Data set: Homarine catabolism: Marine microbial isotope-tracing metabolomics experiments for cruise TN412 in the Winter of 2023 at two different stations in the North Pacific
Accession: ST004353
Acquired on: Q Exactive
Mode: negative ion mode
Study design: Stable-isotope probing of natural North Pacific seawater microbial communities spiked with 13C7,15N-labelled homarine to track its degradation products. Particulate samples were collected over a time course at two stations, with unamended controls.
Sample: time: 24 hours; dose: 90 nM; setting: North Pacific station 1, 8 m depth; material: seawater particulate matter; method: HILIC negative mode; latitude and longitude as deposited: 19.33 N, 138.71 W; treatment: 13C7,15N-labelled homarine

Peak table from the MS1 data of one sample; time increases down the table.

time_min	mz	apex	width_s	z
10.86	91.029	1.4e5	5	-
10.86	65.013	1.3e5	5	-
10.86	131.035	1.0e5	6	-
10.86	133.051	9.8e4	4	-
10.86	120.056	9.5e4	6	-
10.86	148.051	9.5e4	7	-
10.86	68.013	9.0e4	5	-
10.86	163.062	8.8e4	4	-
10.86	134.035	8.7e4	4	-
10.86	130.040	8.6e4	7	-
10.86	171.067	7.7e4	7	-
10.86	157.051	7.2e4	6	-
10.86	159.067	7.0e4	5	-
10.86	118.040	6.8e4	7	-
10.86	105.045	6.5e4	8	-
10.86	82.029	5.7e4	8	-
10.86	95.024	5.6e4	5	-
10.86	93.008	5.2e4	7	-
10.86	175.062	5.0e4	4	-
10.86	86.024	4.4e4	6	-
10.86	99.019	3.4e4	16	-
10.86	111.019	3.1e4	9	-
10.86	181.071	2.4e4	16	-
10.86	171.019	2.1e4	22	-
10.86	96.008	1.8e4	6	-
10.87	219.045	3.8e4	14	-
10.87	252.942	2.1e4	7	-
10.89	160.841	1.9e4	8	-
10.89	108.936	1.9e4	19	-
10.90	217.048	8.4e4	13	-
10.90	137.035	2.2e4	5	-
10.90	212.133	2.0e4	22	-
10.92	87.008	1.5e5	36	-
10.93	112.985	1.7e5	33	-
10.93	89.023	1.6e5	43	-
10.93	207.030	2.6e4	6	-
10.93	327.120	2.3e4	8	-
10.97	232.925	1.5e4	5	-
10.98	94.994	1.9e4	17	-
10.98	146.024	1.7e4	11	-
10.98	137.024	1.1e4	10	-
11.00	154.017	4.9e4	12	-
11.01	68.013	4.8e4	5	-
11.01	167.020	4.0e4	10	-
11.01	65.997	3.1e4	8	-
11.01	110.035	2.6e4	8	-
11.01	130.924	2.3e4	31	-
11.01	100.003	2.1e4	35	-
11.01	96.008	2.0e4	8	-
11.01	95.024	2.0e4	18	-
11.01	189.077	1.9e4	11	-
11.01	124.051	1.8e4	8	-
11.01	226.943	1.5e4	9	-
11.01	127.942	1.4e4	9	-
11.03	191.056	4.3e4	7	-
11.03	61.998	3.5e4	8	-
11.03	93.008	2.3e4	10	-
11.03	82.029	2.2e4	5	-
11.03	162.842	1.4e4	8	-
11.03	147.067	1.3e4	12	-
11.03	61.011	1.3e4	7	-
11.06	135.029	1.8e5	9	-
11.06	162.982	1.3e4	11	-
11.08	185.010	2.7e4	31	-
11.08	228.866	1.9e4	15	-
11.08	149.045	1.8e4	9	-
11.09	157.010	2.7e4	11	-
11.09	164.839	1.7e4	8	-
11.09	186.003	1.6e4	19	-
11.09	132.921	1.5e4	9	-
11.09	197.807	1.4e4	8	-
11.11	245.043	2.1e5	9	1
11.11	74.939	1.9e5	11	-
11.11	173.082	2.4e4	18	-
11.11	199.004	1.8e4	10	-
11.12	167.078	1.6e5	11	-
11.12	250.049	4.4e4	39	-
11.12	160.841	1.2e4	11	-
11.12	839.004	1.1e4	8	3
11.14	166.075	4.9e4	9	-
11.14	108.919	4.5e4	12	-
11.14	144.991	2.4e4	19	-
11.14	148.891	2.0e4	19	-
11.14	249.056	1.6e4	20	-
11.14	137.035	1.5e4	13	-
11.14	122.084	1.3e4	9	-
11.15	106.922	4.0e4	16	-
11.15	149.067	3.5e4	8	-
11.15	696.000	2.4e4	14	-
11.15	61.978	1.7e4	15	-
11.15	128.034	1.5e4	19	-
11.15	165.071	1.3e4	7	-
11.17	288.877	6.8e4	40	-
11.17	198.023	2.7e4	20	-
11.17	119.034	1.9e4	14	-
11.19	208.902	3.7e4	16	-
11.19	203.056	3.1e4	8	-
11.19	226.868	2.0e4	27	-
11.19	84.990	1.9e4	21	-
11.19	515.992	1.6e4	10	-
11.19	84.019	1.4e4	15	-
11.20	91.966	3.2e4	13	-
11.20	172.007	2.6e4	38	-
11.20	498.325	2.6e4	10	-
11.20	100.970	2.2e4	24	-
11.20	407.989	1.5e4	11	-
11.22	195.976	2.1e5	13	-
11.22	286.880	8.6e4	47	-
11.22	144.969	8.1e4	15	-
11.22	123.948	5.2e4	19	-
11.22	462.990	4.0e4	9	1
11.22	695.334	3.7e4	8	-
11.22	246.982	2.9e4	13	-
11.22	409.986	2.5e4	10	-
11.22	327.486	2.5e4	7	-
11.22	357.982	2.4e4	9	-
11.22	693.337	2.3e4	9	-
11.22	210.899	2.3e4	14	-
11.22	836.008	2.2e4	12	-
11.22	299.986	2.1e4	12	-
11.22	331.480	1.9e4	11	-
11.22	194.804	1.9e4	16	-
11.22	694.000	1.8e4	8	-
11.22	460.993	1.7e4	12	-
11.22	838.672	1.6e4	12	-
11.22	252.973	1.6e4	5	-
11.22	110.916	1.3e4	10	-
11.24	74.939	2.7e5	11	-
11.24	142.972	2.3e5	15	-
11.24	193.979	1.6e5	12	-
11.24	117.018	1.4e5	24	-
11.24	197.973	1.1e5	12	-
11.24	112.998	6.0e4	28	-
11.24	125.945	5.9e4	18	-
11.24	329.483	4.3e4	11	-
11.24	303.980	4.3e4	11	-
11.24	356.983	3.9e4	10	-
11.24	838.007	3.6e4	11	-
11.24	330.482	3.4e4	11	-
11.24	250.976	3.0e4	12	-
11.24	694.668	2.9e4	8	-
11.24	623.995	2.5e4	10	-
11.24	840.004	2.4e4	10	-
11.24	127.942	2.2e4	10	-
11.24	130.956	1.9e4	17	-
11.24	383.485	1.7e4	10	-
11.24	358.980	1.5e4	5	-
11.24	466.983	1.3e4	10	-
11.24	517.991	1.0e4	10	-
11.25	140.975	2.5e5	12	-
11.25	87.971	2.2e5	18	-
11.25	89.969	1.6e5	15	-
11.25	301.983	4.5e4	12	-
11.25	68.995	4.4e4	36	-
11.25	355.985	2.7e4	10	-
11.25	199.970	2.6e4	13	-
11.25	305.977	1.8e4	10	-
11.25	137.024	1.2e4	5	-
11.25	194.988	9.8e3	4	-
11.27	328.484	3.1e4	19	-
11.27	382.487	2.0e4	8	-
11.27	730.004	1.5e4	7	-
11.27	196.801	1.5e4	16	-
11.27	161.045	1.4e4	12	-
11.28	62.984	3.8e4	17	-
11.28	179.055	3.3e4	11	-
11.28	354.986	3.2e4	16	-
11.28	461.992	1.3e4	8	-
11.28	192.806	1.1e4	10	-
11.30	236.114	1.8e4	7	-
11.33	286.107	3.0e4	8	-
11.33	103.003	2.8e4	19	-
11.34	198.954	4.8e4	5	-
11.34	61.027	3.1e4	5	-
11.36	96.921	2.8e5	5	-
11.36	80.964	2.5e5	5	-
11.36	406.903	1.6e5	4	-
11.36	152.883	1.5e5	4	-
11.36	148.863	1.5e5	4	-
11.36	150.886	1.4e5	5	-
11.36	330.919	1.2e5	3	-
11.36	169.098	9.0e4	5	-
11.36	118.050	8.9e4	3	-
11.36	312.909	8.5e4	4	-
11.36	108.901	7.0e4	5	-
11.36	377.086	5.6e4	5	-
11.36	328.169	5.4e4	7	-
11.36	110.898	4.8e4	4	-
11.36	96.959	4.7e4	22	-
11.36	72.992	4.3e4	38	-
11.36	137.891	4.2e4	9	-
11.36	170.833	4.2e4	7	-
11.36	232.924	3.7e4	9	-
11.36	116.034	2.6e4	25	-
11.36	166.835	2.2e4	6	-
11.38	80.916	2.8e5	40	-
11.38	210.931	1.8e5	5	-
11.38	155.910	1.3e5	4	-
11.38	215.033	1.3e5	4	-
11.38	119.946	1.2e5	7	-
11.38	126.902	9.4e4	4	-
11.38	128.900	8.7e4	4	-
11.38	135.894	8.2e4	9	-
11.38	132.899	5.9e4	4	-
11.38	305.088	5.4e4	4	-
11.38	197.807	5.1e4	4	-
11.38	209.934	4.1e4	4	-
11.38	187.061	3.8e4	6	-
11.38	242.104	3.6e4	6	-
11.38	195.810	3.4e4	6	-
11.38	174.077	3.2e4	5	-
11.38	110.925	3.2e4	5	-
11.39	61.027	7.2e4	8	-
11.39	143.070	4.1e4	13	-
11.39	171.138	4.1e4	21	-
11.41	74.961	9.5e4	11	-
11.41	137.940	5.0e4	20	-
11.41	108.936	3.6e4	7	-
11.42	116.927	2.8e5	6	-
11.42	85.028	1.6e5	12	-
11.42	74.024	3.7e4	10	-
11.42	280.874	2.7e4	6	-
11.42	130.050	2.6e4	41	-
11.44	115.039	8.8e4	25	-
11.44	224.013	6.0e4	6	-
11.44	240.881	5.2e4	8	-
11.44	286.891	4.1e4	9	-
11.44	246.930	3.4e4	10	-
11.44	329.977	2.8e4	7	-
11.46	107.035	1.5e5	6	-
11.46	132.056	1.2e5	6	-
11.46	180.926	1.1e5	9	-
11.46	120.056	6.4e4	7	-
11.46	105.045	6.0e4	5	-
11.46	76.958	4.7e4	9	-
11.46	118.040	4.5e4	5	-
11.46	182.923	4.4e4	12	-
11.46	168.049	4.1e4	18	-
11.46	284.268	3.8e4	22	-
11.46	140.933	3.6e4	11	-
11.46	135.044	3.1e4	7	-
11.46	157.086	2.6e4	6	-
11.47	109.040	1.7e5	6	-
11.47	83.024	1.6e5	4	-
11.47	65.013	7.6e4	11	-
11.47	246.898	6.8e4	13	-
11.47	171.067	5.0e4	13	-
11.47	148.051	4.9e4	5	-
11.47	346.872	2.7e4	6	-
11.49	256.236	3.7e4	18	-
11.49	175.061	3.1e4	8	-
11.49	215.009	2.9e4	12	-
11.49	226.943	2.8e4	8	-
11.49	113.023	2.7e4	7	-
11.50	94.992	5.1e4	23	-
11.52	283.265	1.6e5	70	-
11.52	99.925	2.5e4	11	-
11.53	222.915	1.2e5	19	-
11.53	61.027	5.2e4	7	-
11.53	328.880	4.6e4	13	-
11.53	138.019	4.2e4	29	-
11.55	180.958	4.6e4	14	-
11.56	228.932	1.7e5	15	-
11.56	206.047	6.1e4	10	-
11.56	272.019	5.6e4	17	-
11.56	244.906	3.8e4	11	-
11.58	294.904	8.0e4	12	-
11.58	334.897	4.6e4	12	-
11.59	123.901	6.2e4	19	-
11.59	135.970	4.0e4	10	-
11.61	95.975	2.1e5	21	-
11.61	195.050	5.7e4	16	-
11.61	74.993	5.7e4	24	-
11.61	146.965	5.1e4	18	-
11.61	171.006	4.9e4	6	-
11.61	88.039	4.4e4	6	-
11.61	312.012	3.8e4	13	-
11.63	95.024	3.8e4	6	-
11.63	235.121	3.7e4	19	-
11.63	114.933	3.4e4	9	-
11.63	135.029	2.6e4	8	-
11.64	83.024	2.0e5	4	-
11.64	249.970	9.1e4	86	-
11.64	212.876	3.7e4	11	-
11.66	84.008	8.3e4	35	-
11.66	61.027	7.2e4	19	-
11.66	151.039	3.9e4	25	-
11.66	341.109	2.2e4	7	-
11.67	61.017	1.3e5	14	-
11.67	150.937	6.3e4	19	-
11.67	212.132	4.7e4	21	-
11.69	210.931	2.0e5	13	-
11.69	165.040	1.5e5	10	-
11.69	61.002	1.2e5	9	-
11.69	96.984	9.0e4	15	-
11.69	121.051	7.7e4	12	-
11.69	300.905	7.2e4	17	-
11.69	176.929	5.5e4	13	-
11.69	154.061	5.5e4	11	-
11.69	136.936	5.1e4	9	-
11.69	332.885	4.9e4	8	-
11.69	189.077	4.8e4	8	-
11.69	209.934	4.5e4	12	-
11.69	143.070	3.7e4	6	-
11.70	254.907	4.4e4	6	-
11.70	98.951	3.7e4	13	-
11.72	310.902	2.6e5	8	-
11.72	107.035	2.5e5	7	-
11.72	292.892	1.7e5	8	-
11.72	132.056	1.6e5	7	-
11.72	234.932	1.1e5	17	-
11.72	141.001	1.1e5	90	-
11.72	78.966	9.2e4	14	-
11.72	235.953	8.2e4	14	-
11.72	145.051	8.0e4	7	-
11.72	406.903	7.1e4	16	-
11.72	157.051	5.8e4	7	-
11.72	272.884	4.8e4	10	-
11.72	322.886	4.7e4	12	-
11.72	127.025	4.7e4	12	-
11.72	195.939	4.6e4	15	-
11.72	187.061	4.4e4	19	-
11.72	370.869	4.0e4	6	-
11.72	61.006	3.9e4	8	-
11.73	134.972	2.0e5	13	-
11.73	155.946	1.9e5	12	-
11.73	61.115	1.5e5	34	-
11.73	88.987	1.2e5	41	-
11.73	156.954	1.1e5	18	-
11.73	288.909	1.1e5	11	-
11.73	233.924	9.7e4	11	-
11.73	216.921	8.1e4	10	-
11.73	170.996	7.6e4	17	-
11.73	311.902	6.0e4	7	-
11.73	313.931	5.8e4	9	-
11.73	301.998	5.1e4	9	-
11.73	211.278	3.2e4	27	-
11.73	93.017	2.6e4	10	-
11.75	286.912	2.1e5	10	-
11.75	178.036	1.2e5	10	-
11.75	237.124	1.1e5	74	-
11.75	234.921	7.8e4	9	-
11.75	79.956	7.1e4	10	-
11.75	195.905	4.7e4	17	-
11.75	256.915	4.6e4	15	-
11.75	193.014	3.9e4	6	-
11.76	77.968	9.7e4	16	-
11.76	155.988	4.4e4	5	-
11.76	196.936	3.0e4	9	-
11.78	130.027	7.5e4	10	-
11.80	81.045	3.5e4	7	-
11.80	82.040	3.3e4	7	-
11.81	194.905	2.7e5	22	-
11.81	92.024	5.7e4	23	-
11.81	148.051	5.0e4	10	-
11.81	167.057	4.9e4	32	-
11.81	120.056	4.4e4	10	-
11.81	105.045	4.3e4	7	-
11.81	86.024	4.0e4	12	-
11.83	168.024	5.6e4	7	-
11.83	168.049	3.7e4	10	-
11.86	83.024	1.7e5	16	-
11.86	143.034	3.2e4	15	-
11.87	72.992	4.6e4	4	-
11.87	199.170	3.8e4	10	-
11.89	146.965	5.3e4	10	-
11.92	180.958	4.4e4	13	-
11.93	135.970	4.3e4	28	-
11.95	214.080	1.8e5	68	-
11.97	61.115	1.5e5	35	-
11.97	395.019	6.1e4	14	-
11.97	212.017	4.9e4	47	-
11.97	157.011	3.7e4	11	-
11.98	351.029	5.8e4	15	-
12.00	167.043	8.5e4	15	-
12.00	284.268	3.9e4	20	-
12.01	311.036	1.3e5	14	-
12.01	329.047	9.0e4	15	-
12.01	195.050	8.1e4	14	-
12.01	345.011	4.2e4	9	-
12.01	228.070	3.6e4	8	-
12.01	150.078	3.1e4	9	-
12.03	535.152	1.1e5	6	-
12.03	557.134	1.1e5	8	-
12.03	61.036	9.0e4	21	-
12.03	579.116	4.7e4	10	-
12.03	352.050	4.7e4	8	-
12.04	276.102	2.3e5	11	-
12.04	61.027	7.9e4	16	-
12.04	275.099	7.7e4	11	-
12.04	127.050	5.1e4	10	-
12.04	128.034	4.4e4	18	-
12.04	226.939	3.5e4	9	-
12.04	114.933	3.4e4	15	-
12.04	113.023	2.6e4	6	-
12.06	151.075	3.6e4	11	-
12.07	214.082	1.6e5	15	-
12.07	71.013	4.3e4	20	-
12.07	171.138	4.2e4	53	-
12.09	161.045	9.7e4	12	-
